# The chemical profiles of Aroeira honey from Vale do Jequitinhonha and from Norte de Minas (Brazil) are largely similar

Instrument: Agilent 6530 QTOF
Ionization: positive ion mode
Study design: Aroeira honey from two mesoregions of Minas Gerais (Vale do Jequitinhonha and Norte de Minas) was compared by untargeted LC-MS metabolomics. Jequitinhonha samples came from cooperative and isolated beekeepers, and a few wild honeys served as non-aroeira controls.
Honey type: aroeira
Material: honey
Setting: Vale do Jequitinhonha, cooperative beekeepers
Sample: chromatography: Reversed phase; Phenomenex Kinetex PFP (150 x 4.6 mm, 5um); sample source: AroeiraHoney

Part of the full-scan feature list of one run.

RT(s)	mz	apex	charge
268	371.316	1.2e3	-
268	132.103	2.3e3	-
268	316.995	1.2e3	-
270	106.066	4.9e3	-
270	279.159	1.4e3	-
270	244.940	1.2e3	-
271	140.957	1.8e3	-
271	152.983	1.4e3	-
271	254.996	1.1e3	-
272	258.137	1.2e3	-
272	265.023	1.9e3	-
273	149.059	1.5e3	-
274	152.903	2.0e3	-
275	126.948	1.4e3	-
275	170.996	1.4e3	-
275	316.991	1.3e3	-
275	157.008	1.2e3	-
276	161.064	1.6e3	-
277	216.124	1.1e3	-
277	119.036	1.3e3	-
277	126.968	1.2e3	-
279	145.050	1.2e3	-
279	137.064	2.4e3	-
279	248.151	1.4e3	-
279	441.803	1.2e3	-
280	326.182	2.0e3	-
280	134.894	1.7e3	-
280	141.958	1.4e3	-
281	391.285	3.0e3	-
281	297.241	2.0e3	-
281	122.966	1.8e3	-
281	271.266	1.7e3	-
281	255.268	1.6e3	-
281	125.929	1.4e3	-
281	162.112	1.1e3	-
281	121.029	3.7e3	-
281	329.172	2.8e3	-
281	109.944	2.2e3	-
281	122.096	2.2e3	-
281	297.240	2.1e3	-
281	279.160	2.0e3	-
281	315.157	1.9e3	-
281	219.048	1.1e3	-
282	167.034	1.4e3	-
282	273.183	1.2e3	-
282	165.055	1.4e3	-
283	328.131	2.1e3	-
284	270.968	1.2e3	-
284	161.062	2.6e3	-
285	138.091	1.1e3	-
285	140.987	1.2e3	-
286	250.086	1.2e3	-
286	366.116	2.7e3	-
286	278.149	1.2e3	-
287	298.129	1.7e3	-
287	280.119	2.5e3	-
287	116.932	1.5e3	-
287	329.170	1.1e3	-
288	393.299	1.9e3	-
288	345.138	5.6e3	1
289	308.113	4.2e3	1
289	144.102	1.5e3	-
289	346.137	1.4e3	-
289	237.087	4.5e3	-
290	259.069	1.2e3	-
290	128.050	1.1e3	-
290	414.270	1.8e3	-
290	219.076	1.3e3	-
291	328.129	2.3e3	1
292	124.962	1.4e3	-
292	353.304	1.3e3	-
292	122.096	2.9e3	-
292	109.943	1.9e3	-
292	122.967	1.9e3	-
292	125.927	1.3e3	-
293	118.919	4.1e3	-
293	297.237	1.9e3	-
293	140.958	1.7e3	-
293	329.174	1.6e3	-
293	350.088	1.1e3	-
293	127.074	1.1e3	-
294	132.102	3.2e3	-
295	128.070	2.1e3	-
296	106.971	1.2e3	-
297	329.084	4.1e3	-
297	280.117	1.7e3	-
297	316.137	1.6e3	-
298	282.134	4.4e3	-
298	118.065	3.3e3	-
298	110.070	1.7e3	-
298	180.974	1.2e3	-
298	137.060	4.7e3	-
298	300.145	3.3e3	-
298	107.049	3.2e3	-
298	220.028	2.6e3	-
298	103.054	2.2e3	-
298	204.061	2.0e3	-
298	265.023	1.9e3	-
298	365.106	1.9e3	-
299	109.065	2.9e3	-
299	241.944	1.9e3	-
299	144.104	1.8e3	-
299	226.045	1.7e3	-
300	414.273	1.4e3	-
300	122.024	1.2e3	-
301	121.029	2.2e3	-
301	144.980	1.1e3	-
301	127.038	2.2e3	-
302	232.154	2.8e3	-
302	275.112	1.7e3	-
302	216.125	1.1e3	-
303	152.981	1.5e3	-
303	393.296	1.7e3	-
304	273.094	3.5e3	-
304	248.150	2.4e3	-
304	232.132	2.2e3	-
304	137.964	1.5e3	-
305	280.120	1.4e3	-
305	111.045	1.1e3	-
305	278.150	1.5e3	-
305	353.302	1.1e3	-
306	143.034	1.5e3	-
306	130.028	1.2e3	-
306	174.989	1.2e3	-
307	230.139	4.1e3	1
307	275.109	2.0e3	-
308	258.134	4.6e3	-
308	193.929	1.4e3	-
309	122.096	3.5e3	-
309	125.927	1.3e3	-
310	109.944	2.1e3	-
310	279.159	2.0e3	-
310	315.157	1.7e3	-
310	174.991	1.4e3	-
310	254.997	1.2e3	-
310	105.034	1.1e3	-
310	121.030	3.0e3	-
310	506.186	2.4e3	-
310	297.241	1.7e3	-
310	329.172	1.6e3	-
311	189.065	1.8e3	-
311	140.956	1.6e3	-
311	179.070	1.3e3	-
311	273.186	1.2e3	-
312	414.269	2.1e3	-
312	161.062	1.9e3	-
312	158.154	1.1e3	-
312	441.800	1.3e3	-
313	229.155	4.2e3	-
313	241.154	2.1e3	-
313	248.151	1.9e3	-
313	296.115	1.4e3	-
313	248.147	1.6e3	-
313	109.101	1.1e3	-
314	154.975	1.2e3	-
314	456.204	1.2e3	-
314	265.023	2.0e3	-
314	194.117	1.2e3	-
315	441.804	1.4e3	-
315	254.994	1.2e3	-
315	296.112	1.9e3	1
317	150.091	3.1e3	-
317	244.942	1.7e3	-
317	152.980	1.6e3	-
317	174.991	1.1e3	-
318	130.065	2.2e3	-
318	204.056	1.1e3	-
318	158.059	1.9e3	-
318	175.086	1.4e3	-
319	160.076	1.5e3	-
320	138.966	1.9e3	-
320	158.061	1.8e3	-
321	106.065	5.5e3	1
321	122.097	2.9e3	-
321	282.133	2.1e3	-
321	109.944	1.1e3	-
322	181.097	3.8e3	-
322	152.982	1.4e3	-
322	124.039	1.3e3	-
323	121.029	2.3e3	-
323	456.207	2.0e3	-
324	178.098	3.9e3	1
324	128.951	3.4e3	-
324	251.170	1.6e3	-
324	148.040	1.1e3	-
325	140.956	1.3e3	-
325	259.072	1.2e3	-
325	237.087	3.6e3	-
325	219.076	1.5e3	-
325	365.105	1.2e3	-
325	107.069	1.2e3	-
326	128.049	2.4e3	-
326	118.065	1.4e3	-
326	136.074	1.2e3	-
327	194.081	1.3e3	-
328	136.931	5.3e3	-
328	241.155	2.6e3	-
328	182.998	1.2e3	-
328	143.034	1.3e3	-
328	106.973	1.1e3	-
331	221.094	1.1e3	-
331	216.123	1.1e3	-
331	144.102	1.4e3	-
332	412.219	2.7e3	-
332	194.117	1.5e3	-
332	297.241	1.3e3	-
332	234.149	1.3e3	-
332	140.986	1.1e3	-
333	122.097	2.7e3	-
333	121.030	2.2e3	-
333	263.104	1.2e3	-
333	109.946	1.1e3	-
334	149.063	1.3e3	-
334	102.128	2.6e3	-
334	320.121	2.2e3	-
335	140.955	1.4e3	-
335	174.990	1.3e3	-
335	170.082	1.1e3	-
336	162.103	5.2e3	1
336	103.054	3.8e3	-
336	160.087	1.5e3	-
336	152.107	1.9e3	-
336	114.949	1.2e3	-
337	161.059	1.4e3	-
337	126.949	1.3e3	-
337	127.072	1.2e3	-
338	118.065	2.2e3	-
338	244.941	1.4e3	-
338	234.151	1.2e3	-
338	275.109	4.2e3	-
338	121.028	2.6e3	-
339	106.065	4.0e3	-
339	365.105	1.5e3	-
339	105.033	1.1e3	-
339	339.155	2.9e3	1
340	229.058	1.9e3	-
340	110.009	1.8e3	-
340	322.135	1.6e3	-
340	303.146	1.1e3	-
340	161.061	1.5e3	-
341	320.113	4.3e3	-
341	152.981	1.4e3	-
341	130.065	2.9e3	-
341	351.122	1.1e3	-
342	175.085	1.2e3	-
343	231.077	3.0e3	-
344	384.146	2.0e3	-
345	478.388	3.2e3	1
346	241.944	2.0e3	-
347	244.943	1.9e3	-
347	134.941	1.2e3	-
347	176.092	1.1e3	-
348	116.931	1.6e3	-
348	254.138	1.8e3	-
348	299.116	1.6e3	-
349	241.106	2.2e3	-
349	122.096	3.0e3	-
349	122.967	1.9e3	-
349	315.158	1.6e3	-
349	140.958	1.5e3	-
349	109.944	1.4e3	-
349	120.081	1.2e3	-
350	121.029	2.4e3	-
350	244.941	1.6e3	-
350	290.113	1.5e3	-
350	176.098	1.3e3	-
350	214.145	1.2e3	-
350	133.927	2.3e3	-
350	140.954	1.4e3	-
350	144.980	1.3e3	-
352	251.168	4.4e3	-
352	166.959	1.3e3	-
352	167.035	1.1e3	-
352	216.980	1.1e3	-
352	262.107	1.6e3	-
353	339.155	3.9e3	1
353	110.070	1.6e3	-
353	322.130	5.0e3	-
353	124.040	1.9e3	-
353	188.106	1.1e3	-
354	263.093	2.6e3	-
354	543.183	2.2e3	-
354	234.157	1.8e3	-
354	329.169	1.3e3	-
354	159.090	1.2e3	-
354	216.121	1.1e3	-
355	130.064	1.9e3	-
355	132.045	1.8e3	-
355	177.100	1.3e3	-
355	364.198	1.3e3	-
355	351.119	2.2e3	-
355	161.060	1.4e3	-
355	132.081	1.2e3	-
355	399.141	1.2e3	-
356	255.126	1.3e3	-
356	383.144	3.7e3	1
356	170.995	1.6e3	-
356	176.092	1.4e3	-
357	152.979	1.5e3	-
357	224.128	1.6e3	-
357	338.124	1.6e3	-
358	116.930	1.9e3	-
358	135.044	2.0e3	-
358	353.171	1.9e3	1
358	111.044	1.3e3	-
360	122.096	3.4e3	-
360	109.943	1.1e3	-
360	315.156	1.6e3	-
361	279.158	1.8e3	-
361	174.103	1.4e3	-
361	273.185	1.4e3	-
361	167.033	1.3e3	-
361	126.966	1.1e3	-
361	143.034	1.2e3	-
362	265.023	2.1e3	-
362	214.144	1.3e3	-
362	353.302	1.2e3	-
363	159.069	1.3e3	-
363	141.958	1.3e3	-
364	178.121	1.4e3	-
364	146.060	1.2e3	-
364	216.123	1.2e3	-
364	252.120	1.2e3	-
364	206.119	1.3e3	-
364	170.997	1.2e3	-
365	229.155	1.1e3	-
365	308.114	1.5e3	-
365	365.104	1.3e3	-
366	323.122	1.2e3	-
367	122.968	1.6e3	-
367	127.072	1.1e3	-
367	393.297	2.1e3	-
367	109.943	1.2e3	-
367	234.157	1.1e3	-
368	194.117	2.9e3	-
368	121.029	2.9e3	-
368	149.056	1.8e3	-
368	419.316	1.1e3	-
369	136.063	1.6e3	-
369	329.172	1.5e3	-
369	282.119	2.1e3	-
370	490.192	3.4e3	1
370	414.269	1.8e3	-
370	180.102	1.4e3	-
370	441.806	1.2e3	-
370	110.009	2.2e3	-
370	150.077	2.0e3	-
370	315.156	1.4e3	-
370	178.124	1.3e3	-
370	441.800	1.1e3	-
371	365.134	2.0e3	-
371	347.120	1.2e3	-
371	120.906	1.1e3	-
371	412.217	2.7e3	-
371	318.157	1.6e3	-
371	382.147	1.1e3	-
372	107.049	1.5e3	-
372	339.155	1.1e3	-
373	173.071	4.5e3	-
373	241.942	1.8e3	-
373	280.119	1.3e3	-
373	158.060	1.2e3	-
373	158.997	1.1e3	-
374	351.120	4.8e3	1
374	274.107	2.7e3	-
374	131.049	1.6e3	-
374	114.950	1.1e3	-
374	246.113	4.8e3	1
374	120.081	4.5e3	-
374	220.097	2.9e3	-
374	244.097	2.8e3	-
374	166.087	2.3e3	-
374	208.098	1.3e3	-
374	275.113	1.2e3	-
375	330.146	1.6e3	-
375	282.132	2.4e3	-
375	174.090	1.8e3	-
375	136.072	1.4e3	-
375	372.103	1.2e3	-
376	115.054	2.0e3	-
376	159.068	1.3e3	-
376	136.077	1.3e3	-
376	143.072	2.7e3	-
376	113.964	2.6e3	-
376	131.072	1.8e3	-
376	142.065	1.3e3	-
377	323.124	2.0e3	-
377	117.058	1.6e3	-
378	112.955	1.8e3	-
378	134.941	1.1e3	-
378	206.083	1.1e3	-
378	320.113	1.6e3	-
378	206.117	1.4e3	-
378	111.043	1.4e3	-
379	170.996	1.6e3	-
379	159.090	1.6e3	-
379	152.981	1.5e3	-
379	339.154	3.0e3	-
380	131.930	4.7e3	-
380	122.096	4.0e3	-
